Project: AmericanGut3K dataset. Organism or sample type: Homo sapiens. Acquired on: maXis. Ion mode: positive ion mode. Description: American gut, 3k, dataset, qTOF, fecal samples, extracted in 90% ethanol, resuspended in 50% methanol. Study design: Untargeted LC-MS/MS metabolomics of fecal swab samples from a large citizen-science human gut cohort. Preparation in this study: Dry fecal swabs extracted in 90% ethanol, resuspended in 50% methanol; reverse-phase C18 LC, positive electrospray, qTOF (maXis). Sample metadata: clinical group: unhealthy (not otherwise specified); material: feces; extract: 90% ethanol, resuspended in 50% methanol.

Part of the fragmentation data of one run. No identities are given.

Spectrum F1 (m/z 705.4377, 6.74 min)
110.1085, 3;
131.0711, 2;
133.0830, 5;
144.0779, 3;
164.9847, 3;
221.1427, 6;
227.2009, 8;
270.8113, 2;
283.2611, 6;
325.2720, 4;
350.9616, 2;
689.8151, 4;
700.4207, 3;
700.9360, 3;
701.8941, 2;
702.4775, 4;
702.9137, 4;
703.1017, 3;
703.3692, 3;
703.4248, 7;
703.5189, 4;
705.4358, 100

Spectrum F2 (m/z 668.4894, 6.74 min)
124.0799, 9;
133.0854, 16;
171.1135, 9;
199.1301, 12;
227.1994, 83;
228.2033, 16;
255.2326, 12;
283.2651, 10;
307.2641, 33;
308.2740, 14;
309.2793, 10;
325.2748, 86;
425.3030, 9;
487.2959, 15;
547.3246, 12;
607.3464, 38;
608.3544, 19;
633.4554, 8;
665.3892, 37;
665.9105, 9;
666.3958, 22;
668.4988, 100

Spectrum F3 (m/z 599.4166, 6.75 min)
89.0592, 4;
133.0850, 4;
221.1371, 2;
227.1999, 100;
228.2066, 17;
255.2334, 10;
256.2356, 4;
553.3948, 3;
596.8895, 2;
597.4029, 4;
599.4149, 25

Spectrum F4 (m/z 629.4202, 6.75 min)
87.0404, 3;
89.0591, 4;
133.0858, 5;
177.1119, 3;
199.1021, 2;
209.1019, 2;
220.1251, 2;
227.2007, 20;
228.1985, 8;
229.2024, 2;
255.1844, 2;
255.2322, 3;
257.2379, 2;
307.2666, 2;
323.1997, 2;
460.0307, 2;
625.9009, 2;
626.4030, 3;
626.4687, 5;
626.9166, 3;
627.6385, 2;
629.4228, 100

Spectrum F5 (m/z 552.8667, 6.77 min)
80.0556, 2;
89.0594, 6;
95.0832, 3;
133.0876, 7;
177.1137, 3;
227.1998, 100;
228.2040, 14;
229.2060, 3;
253.2200, 3;
255.2321, 40;
256.2357, 6;
275.1118, 3;
293.2059, 3;
342.1794, 2;
509.3673, 4;
510.3733, 2;
544.3633, 2;
550.3264, 2;
551.3284, 2;
552.8669, 9

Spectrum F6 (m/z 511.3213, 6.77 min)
89.0590, 9;
117.0917, 3;
133.0833, 11;
164.1037, 3;
175.0944, 3;
177.1100, 4;
188.1061, 4;
210.1189, 4;
227.1990, 32;
228.2019, 6;
254.1420, 3;
255.2322, 100;
256.2345, 21;
265.1633, 3;
276.1470, 4;
353.2256, 3;
377.2050, 3;
493.3133, 4;
500.3277, 5;
508.8441, 3;
509.2929, 4;
511.3178, 95

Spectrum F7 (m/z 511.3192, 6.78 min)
89.0597, 10;
95.0876, 2;
133.0881, 8;
134.0906, 2;
177.1144, 5;
178.1156, 2;
210.1188, 4;
221.1388, 2;
227.2004, 35;
228.2009, 6;
232.1330, 2;
255.2321, 79;
256.2354, 18;
395.2230, 3;
465.3376, 2;
500.3321, 3;
500.8250, 5;
508.2999, 2;
508.8411, 5;
509.3151, 2;
509.3533, 3;
511.3182, 100

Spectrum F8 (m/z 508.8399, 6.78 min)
89.0592, 14;
95.0850, 4;
109.0998, 3;
133.0853, 11;
177.1136, 2;
188.1040, 4;
210.1121, 4;
211.2051, 5;
227.1999, 51;
228.2052, 5;
255.2309, 100;
256.2365, 16;
257.2400, 2;
327.1996, 4;
377.2174, 3;
465.3447, 4;
493.3274, 2;
497.8598, 2;
500.3257, 9;
501.3614, 2;
507.2937, 3;
508.8340, 7

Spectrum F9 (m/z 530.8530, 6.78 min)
89.0600, 8;
131.0713, 3;
133.0891, 11;
134.0883, 2;
177.1101, 10;
232.1287, 3;
255.2311, 100;
256.2335, 11;
257.2378, 3;
276.1488, 3;
315.2198, 3;
388.3249, 2;
417.2222, 2;
457.2794, 6;
519.8625, 4;
520.3793, 2;
522.3439, 5;
522.8378, 4;
523.3378, 3;
528.3228, 3;
529.3010, 24;
530.8503, 11

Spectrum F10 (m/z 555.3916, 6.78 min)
89.0591, 4;
133.0873, 4;
144.0783, 3;
171.1403, 3;
177.1130, 2;
227.2005, 100;
228.2032, 24;
229.2066, 3;
255.2302, 23;
256.2343, 6;
257.2293, 3;
509.3643, 5;
537.3628, 2;
538.3672, 3;
552.3243, 2;
552.8640, 3;
553.3290, 4;
553.3557, 4;
555.3904, 16

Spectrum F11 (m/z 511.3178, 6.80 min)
89.0596, 6;
123.1168, 2;
133.0837, 4;
166.0903, 3;
177.1108, 6;
188.1069, 3;
210.1167, 4;
211.2085, 2;
227.1997, 87;
228.2047, 12;
254.1369, 2;
255.2303, 65;
256.2352, 13;
465.3409, 5;
500.3263, 3;
508.8159, 2;
508.8486, 2;
509.3363, 2;
511.3173, 100

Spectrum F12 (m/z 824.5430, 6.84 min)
255.2323, 3;
256.2356, 3;
595.3314, 2;
820.5884, 3;
824.5441, 100

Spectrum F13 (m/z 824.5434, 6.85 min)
255.2317, 4;
256.2360, 3;
257.2383, 1;
595.3312, 3;
820.5910, 2;
824.5443, 100

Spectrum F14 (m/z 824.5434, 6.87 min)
255.2293, 3;
256.2353, 3;
595.3321, 3;
820.5888, 2;
821.5975, 1;
824.5435, 100

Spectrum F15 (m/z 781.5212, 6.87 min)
779.5135, 100;
781.5199, 11

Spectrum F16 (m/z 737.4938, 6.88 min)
735.4875, 100;
737.4939, 11

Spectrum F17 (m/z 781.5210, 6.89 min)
779.5145, 100;
781.5209, 10

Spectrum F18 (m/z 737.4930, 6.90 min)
735.4877, 100;
737.4927, 10

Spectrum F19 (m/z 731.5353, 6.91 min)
89.0598, 5;
133.0857, 5;
255.2322, 100;
256.2357, 16;
713.5057, 8;
714.5059, 3;
731.5353, 21

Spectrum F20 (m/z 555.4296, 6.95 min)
89.0597, 3;
133.0858, 3;
255.2319, 100;
256.2353, 19;
537.4005, 14;
538.4030, 4;
555.4310, 6

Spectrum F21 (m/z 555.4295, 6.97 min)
89.0598, 3;
133.0850, 3;
255.2318, 100;
256.2354, 18;
257.2381, 2;
537.4007, 15;
538.4021, 5;
555.4288, 6

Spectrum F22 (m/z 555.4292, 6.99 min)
89.0593, 3;
133.0860, 3;
255.2320, 100;
256.2354, 18;
257.2386, 2;
537.4001, 17;
538.4041, 5;
555.4296, 7

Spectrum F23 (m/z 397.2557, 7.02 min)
88.0393, 5;
151.1463, 5;
159.1140, 5;
202.0240, 3;
239.1499, 2;
269.1883, 3;
277.2538, 5;
287.1400, 4;
334.8206, 3;
377.3510, 4;
397.2544, 100

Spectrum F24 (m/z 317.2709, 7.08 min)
85.1022, 7;
107.0696, 5;
109.1000, 11;
145.0633, 8;
162.9073, 9;
165.0532, 4;
193.1965, 5;
199.1778, 7;
206.0886, 7;
212.2074, 11;
229.2087, 9;
255.0421, 7;
255.2314, 100;
256.2360, 22;
257.2418, 8;
257.2632, 6;
281.2920, 5;
298.2923, 5

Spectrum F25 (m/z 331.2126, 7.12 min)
81.0701, 51;
124.0878, 56;
162.9039, 92;
183.9112, 56;
199.1048, 62;
199.1351, 100;
214.8600, 56;
267.1795, 79;
275.2721, 82;
311.3040, 74;
312.2943, 59;
314.2609, 82;
326.9117, 54;
329.1545, 82;
329.2213, 54

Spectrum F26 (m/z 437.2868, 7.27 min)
98.9856, 31;
116.9948, 4;
118.0908, 6;
131.0699, 6;
150.0225, 4;
151.0987, 4;
180.9958, 4;
215.0046, 4;
223.1570, 6;
254.2529, 6;
255.1805, 5;
309.1936, 4;
317.2096, 6;
317.2408, 4;
319.2969, 4;
365.8405, 4;
377.2671, 24;
378.2788, 8;
423.3166, 4;
427.0660, 4;
435.0701, 4;
437.2834, 100

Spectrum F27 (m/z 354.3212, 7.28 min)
85.0817, 10;
86.0936, 9;
97.1006, 8;
99.0524, 11;
109.1028, 15;
117.0792, 14;
123.1204, 20;
145.1105, 10;
149.0933, 9;
153.1673, 9;
229.2004, 10;
230.1372, 8;
258.8863, 9;
295.2752, 19;
310.3051, 10;
313.2968, 29;
331.3036, 92;
332.3006, 36;
338.3524, 10;
341.8326, 9;
349.3138, 21;
354.3199, 100

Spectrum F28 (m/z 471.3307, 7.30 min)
97.1011, 5;
147.1168, 4;
152.1165, 7;
155.1082, 4;
175.0963, 4;
191.9788, 8;
209.1218, 6;
210.9569, 3;
255.2527, 7;
289.1601, 3;
307.1043, 4;
327.1860, 6;
331.1722, 4;
364.0958, 4;
394.2206, 5;
398.2791, 4;
409.2843, 3;
409.8028, 5;
416.4273, 5;
455.3538, 4;
469.3059, 8;
471.3290, 100

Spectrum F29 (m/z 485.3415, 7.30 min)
83.0859, 4;
89.0598, 6;
123.0803, 5;
123.1113, 7;
137.1331, 8;
143.8137, 4;
175.1458, 5;
194.1320, 7;
194.9968, 4;
195.1714, 4;
250.2316, 6;
287.2659, 9;
297.1085, 5;
325.2773, 4;
343.2059, 5;
346.2586, 6;
365.2729, 4;
440.7428, 5;
467.9171, 4;
480.3309, 6;
483.3255, 5;
485.3423, 100

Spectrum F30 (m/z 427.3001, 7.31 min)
133.0869, 7;
151.1120, 5;
169.0493, 9;
191.0686, 6;
227.1486, 8;
242.8231, 5;
267.2796, 6;
269.2205, 5;
315.1170, 6;
357.9185, 6;
368.2710, 6;
369.2960, 7;
375.7937, 8;
407.3593, 7;
410.2987, 6;
410.7785, 5;
413.2606, 5;
425.2798, 22;
425.3516, 6;
427.3050, 100

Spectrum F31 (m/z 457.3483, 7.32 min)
109.0953, 4;
136.0715, 3;
147.1152, 5;
163.1523, 6;
218.0687, 5;
220.0831, 3;
273.9452, 4;
284.2705, 4;
307.2644, 3;
419.3489, 6;
420.1650, 3;
454.4462, 4;
455.2279, 4;
455.3347, 4;
457.3487, 100

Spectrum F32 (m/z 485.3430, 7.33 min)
83.0895, 9;
145.0583, 8;
191.1381, 7;
231.0812, 8;
239.2060, 8;
241.1819, 11;
255.2224, 6;
283.2625, 5;
305.1421, 7;
323.2567, 10;
341.7289, 6;
343.2202, 8;
346.3022, 9;
364.7872, 6;
467.2880, 7;
482.2353, 5;
483.3415, 24;
485.3466, 100

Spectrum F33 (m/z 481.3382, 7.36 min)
81.0714, 4;
87.0449, 3;
89.0603, 15;
95.0864, 4;
111.1217, 2;
131.0687, 2;
133.0849, 27;
135.1009, 2;
155.0846, 2;
177.1098, 15;
221.1216, 2;
221.1432, 7;
239.2348, 6;
265.1648, 3;
269.2515, 4;
283.2043, 3;
283.2627, 100;
284.2660, 10;
311.3069, 2;
351.2116, 3;
479.3342, 7

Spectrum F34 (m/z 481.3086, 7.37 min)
89.0590, 17;
133.0856, 23;
134.0905, 3;
155.0997, 4;
177.1123, 10;
178.1137, 2;
221.1348, 4;
239.2382, 4;
240.2390, 2;
283.2637, 93;
284.2677, 21;
479.3328, 5;
481.3080, 100

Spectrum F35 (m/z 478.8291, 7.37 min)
85.1005, 3;
87.0451, 2;
89.0594, 13;
109.1009, 2;
133.0858, 10;
146.0933, 3;
155.0969, 3;
177.1128, 9;
221.1371, 2;
232.1292, 3;
239.2404, 4;
265.1603, 2;
283.2061, 2;
283.2639, 100;
284.2656, 14;
285.2686, 2

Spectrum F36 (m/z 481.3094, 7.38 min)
87.0449, 3;
89.0598, 13;
131.0699, 1;
133.0857, 12;
142.0884, 1;
155.1005, 3;
177.1110, 7;
221.1396, 2;
239.2344, 2;
283.2629, 60;
284.2648, 12;
285.2681, 1;
351.2083, 1;
479.3307, 1;
481.3062, 100

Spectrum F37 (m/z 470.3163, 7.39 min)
88.0415, 3;
89.0562, 11;
109.0986, 5;
133.0862, 12;
166.0925, 6;
188.1065, 3;
208.8223, 3;
239.2386, 6;
240.2335, 7;
281.2503, 3;
283.2633, 100;
284.2686, 13;
285.2657, 5;
307.7157, 4;
334.1902, 3;
377.1823, 3;
419.2390, 4;
421.2422, 5;
467.2906, 3;
468.3726, 3;
468.4601, 6;
470.3182, 18

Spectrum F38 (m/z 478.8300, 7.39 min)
81.0690, 2;
89.0593, 9;
90.0595, 2;
102.0682, 5;
133.0856, 14;
134.0867, 2;
177.1098, 8;
239.2367, 9;
243.1449, 2;
254.1409, 3;
283.2624, 100;
284.2659, 17

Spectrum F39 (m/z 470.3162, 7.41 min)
83.0864, 3;
85.1009, 3;
89.0595, 7;
95.0861, 3;
133.0852, 6;
144.0754, 2;
166.0931, 4;
177.1078, 4;
188.1033, 2;
239.2371, 10;
283.2630, 100;
284.2655, 15;
297.2194, 2;
470.3163, 4

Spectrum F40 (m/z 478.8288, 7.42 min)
89.0597, 13;
131.0684, 4;
133.0848, 21;
134.0882, 3;
177.1119, 5;
221.1351, 3;
239.2357, 3;
255.2293, 11;
283.2623, 100;
284.2679, 14;
470.3143, 3

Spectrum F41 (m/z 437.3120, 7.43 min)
89.0594, 30;
95.0852, 4;
97.1022, 4;
98.9827, 19;
117.0034, 4;
117.0901, 3;
133.0855, 39;
137.1307, 5;
147.0974, 4;
155.0997, 3;
177.1138, 13;
178.1117, 3;
186.1081, 3;
221.1444, 4;
239.2402, 6;
283.1872, 4;
283.2626, 100;
284.2348, 4;
284.2668, 25;
285.2725, 3;
309.1913, 4;
434.7707, 3

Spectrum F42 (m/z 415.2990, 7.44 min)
83.0827, 8;
89.0586, 45;
95.0867, 5;
111.1194, 7;
133.0872, 18;
139.1093, 4;
153.0868, 5;
155.0016, 4;
155.0950, 5;
177.1083, 5;
221.2312, 4;
239.2298, 8;
265.1594, 6;
283.2242, 11;
283.2633, 100;
284.2654, 15;
296.2713, 5;
310.3263, 6;
331.1562, 5;
345.2363, 6;
412.7650, 7;
413.3196, 5

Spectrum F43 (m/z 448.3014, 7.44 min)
83.0856, 4;
89.0616, 5;
98.0606, 6;
98.9852, 6;
123.1193, 7;
143.1015, 6;
171.1348, 12;
177.1136, 9;
183.1738, 8;
210.1165, 4;
239.1528, 6;
239.2318, 7;
255.2290, 10;
281.1440, 6;
283.2636, 100;
284.2604, 21;
285.2632, 7;
328.2961, 4;
377.2110, 4;
411.3110, 4;
421.2537, 6;
445.2458, 5

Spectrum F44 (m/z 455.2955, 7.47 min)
81.0676, 7;
98.9832, 7;
109.1039, 10;
116.9912, 7;
133.0842, 10;
135.1176, 16;
152.0680, 7;
153.0068, 7;
153.1316, 11;
163.1088, 7;
187.1479, 7;
274.1652, 6;
283.2627, 27;
337.2367, 7;
344.4003, 8;
359.2372, 7;
360.2536, 7;
394.3520, 6;
439.3215, 11;
453.2610, 9;
453.3163, 20;
455.2969, 100

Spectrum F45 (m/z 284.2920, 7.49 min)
95.0829, 20;
113.0948, 24;
139.0102, 12;
139.1077, 21;
171.1322, 17;
228.2299, 13;
242.2894, 24;
259.9054, 13;
284.2944, 100

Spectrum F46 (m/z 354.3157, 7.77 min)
77.0053, 7;
78.0060, 9;
85.0459, 10;
99.0617, 11;
111.1153, 10;
113.0771, 6;
115.0594, 8;
117.0743, 16;
121.0685, 5;
129.0766, 5;
131.0948, 9;
132.0822, 7;
142.0647, 8;
163.1154, 6;
299.2694, 8;
312.2538, 7;
313.2954, 11;
331.2684, 7;
331.3018, 100;
349.3132, 16;
352.3966, 6;
354.3174, 41

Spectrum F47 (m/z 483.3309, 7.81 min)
481.1617, 3;
481.2620, 2;
481.3485, 100;
483.3320, 31

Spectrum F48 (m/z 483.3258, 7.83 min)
87.0416, 11;
165.0664, 5;
165.0912, 9;
182.9744, 5;
193.0540, 7;
227.1951, 7;
302.8514, 7;
311.2912, 8;
328.2085, 5;
348.0542, 6;
379.6717, 7;
381.3373, 7;
416.3604, 5;
423.2047, 5;
436.0091, 9;
448.7379, 8;
463.3865, 6;
481.3526, 100;
483.3304, 87

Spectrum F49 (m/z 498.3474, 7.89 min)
80.0540, 6;
81.0688, 6;
85.1002, 3;
89.0578, 12;
98.9853, 3;
131.0719, 5;
133.0876, 16;
137.1331, 3;
153.1275, 3;
155.0932, 4;
157.1133, 4;
172.1379, 5;
221.1394, 19;
227.2007, 11;
265.1665, 4;
267.2712, 3;
311.2939, 100;
312.2944, 16;
325.2701, 4;
362.7330, 5;
495.3179, 7;
498.3461, 26

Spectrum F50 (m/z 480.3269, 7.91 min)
98.9849, 6;
171.1410, 10;
177.1020, 5;
194.9268, 7;
221.1447, 5;
225.0372, 4;
227.2020, 7;
228.2030, 6;
235.1084, 6;
279.1442, 6;
283.2667, 12;
295.2273, 5;
297.1902, 5;
309.1872, 8;
311.2931, 100;
312.2769, 5;
312.3007, 7;
394.3727, 6;
425.2722, 7;
464.2682, 6;
477.3122, 5;
478.4304, 8

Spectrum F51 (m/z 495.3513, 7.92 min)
85.1015, 2;
87.0426, 6;
89.0596, 20;
95.0875, 2;
133.0855, 25;
134.0898, 3;
155.0977, 4;
171.1373, 5;
175.0962, 3;
177.1109, 16;
199.1243, 4;
221.1382, 6;
265.1622, 2;
267.2690, 4;
311.2938, 100;
312.2973, 22;
313.2995, 4

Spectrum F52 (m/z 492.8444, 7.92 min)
89.0599, 20;
98.9858, 2;
124.0765, 2;
133.0878, 15;
134.0875, 3;
171.1367, 3;
175.0943, 2;
177.1109, 11;
199.1725, 2;
267.2702, 5;
297.2809, 12;
298.2801, 2;
311.2086, 2;
311.2946, 100;
312.2999, 20;
313.3047, 5;
492.8453, 2

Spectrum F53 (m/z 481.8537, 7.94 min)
85.1024, 7;
89.0596, 10;
95.0854, 4;
103.0369, 4;
109.1041, 4;
111.1152, 3;
133.0846, 7;
166.0903, 9;
171.1369, 3;
188.1019, 6;
199.1297, 3;
221.1505, 3;
227.2009, 4;
267.2661, 7;
311.2206, 4;
311.2934, 100;
312.2972, 19;
313.2981, 5;
344.2664, 3;
365.7656, 3;
463.4005, 3;
480.3113, 8

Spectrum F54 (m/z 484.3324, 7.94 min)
81.0710, 2;
85.1010, 4;
87.0425, 4;
89.0593, 3;
109.1013, 3;
133.0831, 3;
144.0787, 2;
177.1132, 2;
188.1063, 3;
219.1273, 2;
221.1375, 3;
232.1443, 3;
254.1423, 2;
267.2688, 7;
311.2949, 100;
312.2975, 21;
351.2081, 3;
481.2656, 3;
481.3489, 3

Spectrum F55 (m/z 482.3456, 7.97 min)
85.0999, 4;
89.0592, 7;
95.0845, 4;
109.1003, 3;
121.1006, 3;
131.0876, 3;
133.0855, 10;
137.1312, 5;
177.1105, 5;
200.8056, 3;
207.2227, 3;
210.1225, 6;
226.2472, 3;
240.8875, 3;
267.2707, 4;
311.2947, 100;
312.2996, 19;
435.0800, 3;
463.3915, 4;
464.4314, 3;
480.3045, 4;
480.8107, 4

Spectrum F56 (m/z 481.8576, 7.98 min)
80.0806, 4;
85.1012, 6;
89.0618, 10;
95.0827, 6;
109.0997, 9;
117.0907, 6;
133.0797, 9;
136.1638, 4;
166.0915, 4;
177.1106, 9;
181.0107, 6;
188.1138, 7;
207.0196, 5;
267.2659, 9;
290.2319, 4;
311.2944, 100;
312.2929, 12;
313.3042, 16;
421.2458, 5;
463.4045, 9;
479.2937, 6;
480.3076, 7

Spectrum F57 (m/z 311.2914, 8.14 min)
81.0672, 1;
83.0847, 1;
85.1012, 1;
93.0679, 1;
95.0854, 1;
99.1158, 1;
109.0997, 1;
123.1211, 1;
125.1346, 1;
149.1006, 1;
150.1370, 1;
177.0982, 1;
272.3241, 1;
305.2606, 1;
308.3452, 1;
309.2695, 1;
311.2942, 100

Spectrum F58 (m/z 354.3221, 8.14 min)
75.0275, 11;
77.0047, 20;
85.0482, 10;
89.0404, 9;
94.0371, 10;
99.0632, 33;
117.0755, 19;
124.0512, 9;
127.0910, 9;
131.0869, 26;
133.0854, 9;
145.1021, 20;
149.0974, 8;
218.0265, 9;
225.0522, 8;
303.0199, 13;
313.2945, 51;
314.2893, 12;
331.3008, 100;
332.3060, 9;
352.3347, 12;
354.3250, 31

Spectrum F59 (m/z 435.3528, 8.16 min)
98.9834, 100;
116.9870, 7;
122.1099, 5;
171.0115, 8;
178.9994, 5;
180.0024, 6;
182.9978, 4;
183.2103, 6;
196.9982, 4;
200.0034, 6;
251.1923, 7;
267.1725, 7;
273.1858, 5;
285.0803, 5;
301.0955, 8;
311.2954, 12

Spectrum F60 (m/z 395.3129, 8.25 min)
83.0855, 5;
175.1492, 3;
199.0676, 3;
201.1593, 4;
227.1953, 4;
296.2928, 3;
375.2153, 2;
377.1726, 5;
393.2074, 13;
393.2650, 6;
393.3163, 4;
395.3116, 100

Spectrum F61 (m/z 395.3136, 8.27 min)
147.0842, 6;
277.2536, 6;
393.2028, 7;
395.3114, 100

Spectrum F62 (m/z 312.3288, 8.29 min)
85.0992, 14;
97.0999, 4;
111.1151, 4;
133.0848, 5;
205.1989, 4;
211.1642, 4;
249.2156, 4;
270.2776, 4;
271.2917, 6;
308.8947, 8;
310.1365, 3;
312.3273, 100

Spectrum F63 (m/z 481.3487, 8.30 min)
83.0866, 11;
87.0457, 11;
89.0656, 9;
117.0876, 13;
149.1281, 6;
199.1743, 9;
219.1361, 12;
222.8246, 10;
238.7469, 7;
283.2628, 7;
311.2826, 7;
312.1924, 10;
463.4503, 7;
477.8672, 10;
478.4299, 17;
478.5060, 9;
478.8647, 15;
479.3509, 11;
479.5267, 8;
481.3496, 100
